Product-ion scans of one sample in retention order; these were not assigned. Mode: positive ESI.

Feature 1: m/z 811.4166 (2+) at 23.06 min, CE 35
666.096[128]
680.055[550]
681.005[114]
723.123[83]
736.573[999]
737.505[227]
788.112[205]
793.617[91]
1164.565[175]
1165.572[110]

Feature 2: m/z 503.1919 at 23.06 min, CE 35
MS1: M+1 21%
175.102[144]
291.173[62]
311.121[102]
323.156[581]
325.164[190]
341.052[91]
413.168[338]
414.095[999]
459.097[48]
485.037[51]

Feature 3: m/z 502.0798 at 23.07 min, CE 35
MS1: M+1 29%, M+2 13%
412.976[999]

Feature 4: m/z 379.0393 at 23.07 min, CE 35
310.022[384]
311.018[999]

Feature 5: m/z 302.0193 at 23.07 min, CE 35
215.205[369]
258.063[350]
259.147[477]
260.884[999]
273.148[229]
274.061[270]
281.143[375]
283.144[335]
284.235[510]
287.142[225]

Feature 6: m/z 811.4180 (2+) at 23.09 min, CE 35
665.794[73]
680.085[440]
722.627[109]
736.599[999]
737.569[151]
787.817[106]
793.461[73]
1065.458[82]
1164.487[143]
1165.607[82]

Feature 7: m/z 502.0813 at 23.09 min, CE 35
412.996[999]

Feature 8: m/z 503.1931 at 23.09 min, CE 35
175.159[57]
311.186[45]
323.186[191]
325.153[73]
413.152[314]
414.031[999]
459.127[44]

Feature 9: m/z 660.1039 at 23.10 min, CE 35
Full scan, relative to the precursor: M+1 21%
219.133[144]
348.068[69]
427.984[82]
530.961[999]
584.994[130]

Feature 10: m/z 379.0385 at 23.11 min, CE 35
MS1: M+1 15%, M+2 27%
309.972[320]
310.926[999]

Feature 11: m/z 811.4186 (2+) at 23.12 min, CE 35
666.035[117]
680.047[511]
681.010[100]
722.641[127]
736.590[999]
737.542[171]
788.082[149]
1164.519[161]
1165.552[112]
1221.525[73]

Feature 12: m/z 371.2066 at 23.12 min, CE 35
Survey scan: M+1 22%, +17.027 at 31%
151.164[51]
191.157[326]
209.161[999]
324.965[96]
339.042[56]
353.108[518]
355.013[940]
355.772[58]

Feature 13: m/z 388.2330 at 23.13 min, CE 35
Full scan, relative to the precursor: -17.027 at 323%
340.036[88]
341.007[124]
351.950[610]
354.118[41]
355.002[630]
356.845[372]
369.734[525]
372.817[999]
374.247[44]

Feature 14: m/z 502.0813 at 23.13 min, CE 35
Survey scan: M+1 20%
412.962[999]

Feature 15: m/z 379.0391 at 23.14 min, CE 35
309.983[340]
310.955[999]

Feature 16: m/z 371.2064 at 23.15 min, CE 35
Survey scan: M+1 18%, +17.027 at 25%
163.201[45]
191.107[324]
209.145[999]
290.300[43]
339.056[44]
353.044[310]
355.060[299]

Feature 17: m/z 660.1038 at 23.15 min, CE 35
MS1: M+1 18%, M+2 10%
219.066[155]
255.094[40]
348.193[47]
428.051[84]
530.969[999]
584.985[138]

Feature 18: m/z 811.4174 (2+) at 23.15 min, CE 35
666.052[214]
680.074[771]
681.029[160]
722.387[122]
736.381[999]
737.081[928]
788.092[301]
1065.465[119]
1164.503[283]
1165.582[147]

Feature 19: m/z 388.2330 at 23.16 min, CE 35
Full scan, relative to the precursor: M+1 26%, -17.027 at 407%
340.019[101]
340.882[79]
351.944[637]
354.136[58]
355.004[634]
356.892[467]
369.736[624]
372.778[999]

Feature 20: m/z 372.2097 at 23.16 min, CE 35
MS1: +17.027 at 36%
209.161[103]
312.342[116]
325.913[111]
330.951[121]
336.113[83]
341.370[118]
354.008[934]
355.098[131]
356.004[999]
362.673[87]

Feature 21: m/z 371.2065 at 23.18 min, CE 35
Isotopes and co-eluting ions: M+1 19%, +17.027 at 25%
151.116[51]
173.157[44]
191.194[370]
209.126[999]
290.068[47]
352.994[173]
355.124[281]

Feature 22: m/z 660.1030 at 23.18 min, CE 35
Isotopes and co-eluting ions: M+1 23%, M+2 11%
219.150[139]
348.185[45]
427.956[96]
530.961[999]
585.064[139]

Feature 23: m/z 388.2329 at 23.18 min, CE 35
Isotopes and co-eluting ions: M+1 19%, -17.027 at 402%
339.902[140]
341.010[124]
351.967[801]
353.937[70]
354.938[656]
356.927[510]
369.846[660]
370.892[106]
372.197[194]
372.974[999]

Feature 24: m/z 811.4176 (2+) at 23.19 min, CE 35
666.559[80]
679.747[280]
680.541[281]
722.644[135]
736.572[999]
737.501[202]
788.085[181]
793.614[75]
1164.591[163]
1165.551[100]

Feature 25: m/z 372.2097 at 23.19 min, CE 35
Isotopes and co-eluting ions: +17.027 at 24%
209.097[109]
210.100[174]
296.327[100]
326.358[136]
327.161[111]
336.071[109]
353.997[999]
355.161[316]
356.070[799]
358.308[150]

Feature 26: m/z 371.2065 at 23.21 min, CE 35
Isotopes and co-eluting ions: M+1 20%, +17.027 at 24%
172.963[45]
191.212[473]
209.172[999]
324.754[40]
353.055[232]
355.097[476]

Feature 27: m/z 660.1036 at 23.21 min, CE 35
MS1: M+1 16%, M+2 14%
219.069[131]
254.999[41]
348.103[56]
427.991[95]
530.955[999]
585.050[135]

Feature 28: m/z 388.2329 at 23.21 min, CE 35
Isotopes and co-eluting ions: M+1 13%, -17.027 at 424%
339.992[143]
340.955[149]
351.914[784]
353.824[70]
354.982[868]
356.357[143]
356.977[447]
369.797[761]
372.329[266]
372.979[999]

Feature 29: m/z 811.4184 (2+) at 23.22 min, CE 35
666.073[124]
679.865[290]
680.599[257]
736.613[999]
737.536[221]
787.958[115]
788.736[83]
1065.475[71]
1164.530[155]
1165.537[80]

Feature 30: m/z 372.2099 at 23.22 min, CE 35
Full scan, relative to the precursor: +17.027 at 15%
191.223[90]
210.268[147]
295.298[105]
331.014[102]
336.256[98]
338.229[125]
354.100[654]
355.393[254]
356.032[999]
362.651[142]

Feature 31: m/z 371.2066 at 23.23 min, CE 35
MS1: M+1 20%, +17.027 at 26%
209.200[999]
338.918[62]
352.975[344]
355.008[653]

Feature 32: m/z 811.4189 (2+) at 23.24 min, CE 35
666.084[134]
680.116[475]
681.022[103]
722.674[120]
736.575[999]
737.546[127]
787.853[113]
788.627[128]
1164.569[160]
1165.574[106]

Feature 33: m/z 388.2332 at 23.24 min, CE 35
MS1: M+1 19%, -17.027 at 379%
339.904[111]
340.915[110]
351.940[570]
354.026[54]
354.993[621]
356.980[377]
369.843[503]
372.797[999]

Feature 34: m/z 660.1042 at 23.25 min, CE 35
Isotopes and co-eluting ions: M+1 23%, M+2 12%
219.131[135]
255.110[44]
348.171[43]
428.047[111]
530.976[999]
585.130[132]

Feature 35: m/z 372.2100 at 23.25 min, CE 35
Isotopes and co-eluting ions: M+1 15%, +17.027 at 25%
191.022[94]
209.976[450]
313.187[133]
328.237[106]
345.314[104]
354.046[452]
354.984[141]
356.009[999]
356.898[194]
358.037[147]

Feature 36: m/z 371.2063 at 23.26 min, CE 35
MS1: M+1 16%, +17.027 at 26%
191.227[228]
209.157[540]
296.241[51]
325.203[127]
338.997[112]
352.980[468]
353.992[70]
355.019[999]
355.963[42]
361.942[56]

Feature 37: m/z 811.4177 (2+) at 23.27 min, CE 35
666.049[194]
680.079[819]
681.057[198]
722.611[224]
736.269[859]
737.038[999]
788.199[317]
793.172[143]
1164.549[287]
1165.574[154]

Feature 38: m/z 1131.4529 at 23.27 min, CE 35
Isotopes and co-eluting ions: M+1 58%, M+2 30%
644.982[440]
757.235[407]
919.633[312]
959.016[889]
969.212[509]
992.338[618]
1020.728[999]
1036.675[337]
1049.690[588]
1111.714[532]

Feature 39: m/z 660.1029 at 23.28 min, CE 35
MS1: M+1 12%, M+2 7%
219.221[163]
348.168[57]
428.007[116]
530.961[999]
585.016[121]

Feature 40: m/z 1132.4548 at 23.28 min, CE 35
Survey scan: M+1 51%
360.379[434]
492.363[670]
522.599[475]
674.098[422]
776.162[739]
951.051[508]
970.217[999]
1036.108[437]
1100.079[486]
1110.724[569]

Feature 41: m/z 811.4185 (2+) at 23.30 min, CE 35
666.046[113]
680.108[477]
722.633[143]
736.593[999]
737.494[232]
788.174[193]
793.135[85]
1065.480[77]
1164.505[142]
1165.564[96]

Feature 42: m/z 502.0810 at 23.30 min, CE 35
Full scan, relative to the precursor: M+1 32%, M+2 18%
413.017[999]

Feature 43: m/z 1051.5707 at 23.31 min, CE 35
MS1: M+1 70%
607.024[164]
613.103[130]
727.545[366]
743.207[175]
776.389[197]
880.738[643]
956.432[999]
987.482[169]
1033.405[824]
1036.253[350]

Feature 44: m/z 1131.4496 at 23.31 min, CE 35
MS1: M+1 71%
649.066[323]
708.195[295]
962.794[805]
1001.455[333]
1012.738[999]
1045.324[347]
1077.671[422]
1086.407[442]
1095.076[300]
1099.449[443]

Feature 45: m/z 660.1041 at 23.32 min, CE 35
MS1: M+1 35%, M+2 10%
219.117[165]
348.137[78]
428.028[122]
530.956[999]
585.029[110]

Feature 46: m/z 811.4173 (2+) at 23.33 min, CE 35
666.075[111]
680.112[483]
722.633[120]
736.608[999]
737.473[157]
788.075[191]
793.279[74]
1164.550[141]
1165.573[96]
1221.544[74]

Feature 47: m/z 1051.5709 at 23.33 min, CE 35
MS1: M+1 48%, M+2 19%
431.977[299]
578.287[489]
868.620[999]
876.460[499]
889.230[407]
903.309[652]
919.363[711]
927.420[902]
989.434[249]
1032.703[182]

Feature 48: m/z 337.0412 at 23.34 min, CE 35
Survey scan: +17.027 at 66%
105.021[99]
122.969[698]
144.123[97]
212.950[55]
215.079[120]
253.121[999]
273.104[61]
301.109[136]
318.997[331]
320.981[424]

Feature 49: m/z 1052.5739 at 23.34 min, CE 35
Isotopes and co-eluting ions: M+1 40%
587.984[684]
812.311[369]
868.859[215]
894.403[853]
926.792[577]
933.127[254]
964.326[408]
965.401[999]
975.017[655]
1036.741[592]

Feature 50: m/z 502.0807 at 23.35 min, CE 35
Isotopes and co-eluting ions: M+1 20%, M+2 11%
412.982[999]

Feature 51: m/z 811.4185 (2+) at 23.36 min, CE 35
665.790[76]
666.549[93]
680.096[509]
681.026[90]
722.638[138]
736.566[999]
737.461[152]
787.804[121]
788.582[126]
1164.550[166]

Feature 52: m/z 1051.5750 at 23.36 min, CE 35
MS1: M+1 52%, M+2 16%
316.185[450]
535.313[999]
879.430[500]
926.528[536]
930.394[472]
960.104[860]
965.604[551]
973.476[637]
985.509[651]
996.577[867]

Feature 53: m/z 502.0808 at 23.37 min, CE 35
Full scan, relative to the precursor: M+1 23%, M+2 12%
412.980[999]

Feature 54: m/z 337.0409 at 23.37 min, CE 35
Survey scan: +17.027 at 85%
104.994[102]
122.971[647]
144.103[77]
212.998[65]
215.001[123]
253.009[999]
273.040[68]
300.930[151]
318.965[314]
320.928[340]

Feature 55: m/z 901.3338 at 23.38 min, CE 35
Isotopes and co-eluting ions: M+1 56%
330.130[999]
580.180[125]
606.311[165]
700.213[231]
717.074[363]
786.194[406]
814.233[240]
865.117[148]
883.269[602]
884.292[536]

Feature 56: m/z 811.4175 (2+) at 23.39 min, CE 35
666.006[134]
680.079[491]
681.035[102]
736.591[999]
737.501[186]
788.162[167]
801.711[68]
1065.530[66]
1164.530[142]
1165.589[103]

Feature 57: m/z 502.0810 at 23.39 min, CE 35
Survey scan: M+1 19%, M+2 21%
413.042[999]

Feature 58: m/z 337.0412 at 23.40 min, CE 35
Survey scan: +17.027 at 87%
105.065[96]
123.028[585]
144.088[76]
214.976[160]
253.050[999]
261.016[73]
272.975[66]
301.056[138]
319.063[295]
320.905[311]

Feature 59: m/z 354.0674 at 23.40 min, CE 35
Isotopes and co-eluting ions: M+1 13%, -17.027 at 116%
322.964[46]
337.923[999]
339.025[352]

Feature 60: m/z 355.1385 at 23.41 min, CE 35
267.007[779]
284.985[90]
318.943[57]
336.335[50]
337.191[70]
338.954[999]
339.997[150]

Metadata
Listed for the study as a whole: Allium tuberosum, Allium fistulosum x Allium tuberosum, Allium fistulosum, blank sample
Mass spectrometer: LTQ-FT (Thermo Fisher Scientific)
Sample: tissue: leaf; organism: Allium fistulosum; cultivar: Nissatonegi
Study: Comaparaive metabolite analysis of three Allium species
